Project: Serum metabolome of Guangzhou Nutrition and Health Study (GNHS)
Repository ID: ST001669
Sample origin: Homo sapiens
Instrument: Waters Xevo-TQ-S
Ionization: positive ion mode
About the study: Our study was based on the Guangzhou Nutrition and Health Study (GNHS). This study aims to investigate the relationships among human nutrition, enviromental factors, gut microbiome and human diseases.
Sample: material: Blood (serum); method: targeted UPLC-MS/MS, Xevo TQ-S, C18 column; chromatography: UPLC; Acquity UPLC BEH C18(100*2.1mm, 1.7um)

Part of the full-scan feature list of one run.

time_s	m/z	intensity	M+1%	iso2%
545	451.300	5.3e4	-	-
545	401.100	1.3e4	-	-
548	538.080	1.3e4	-	-
549	387.100	2.0e4	-	-
552	451.300	2.3e4	-	-
556	387.100	1.3e4	-	-
560	401.100	3.6e5	-	-
561	451.300	9.8e6	-	-
562	387.100	1.5e5	-	-
570	435.100	2.0e4	-	-
571	387.100	8.0e3	-	-
572	401.100	2.0e4	-	-
576	387.100	5.7e3	-	-
578	507.200	7.1e3	-	-
579	387.100	5.4e3	-	-
580	538.080	1.4e4	-	-
580	451.300	8.6e3	-	-
581	507.200	8.6e3	-	-
583	401.100	8.1e3	-	-
590	451.300	7.4e3	-	-
590	447.100	6.2e3	-	-
595	401.100	2.6e6	-	-
598	263.100	2.5e3	-	-
599	479.300	2.4e4	-	-
600	538.080	4.0e3	-	-
600	387.100	2.7e4	-	-
601	401.100	3.6e7	-	-
602	435.100	1.6e5	-	-
608	538.080	3.4e3	-	-
613	451.300	5.9e3	-	-
614	479.300	1.0e5	-	-
614	387.100	5.4e3	-	-
614	535.200	9.4e3	-	-
618	507.200	3.9e3	-	-
621	538.080	3.9e4	-	-
623	263.100	9.4e3	-	-
625	538.080	5.0e3	-	-
625	479.300	4.7e6	-	-
627	538.080	3.6e3	-	-
630	401.100	1.8e5	-	-
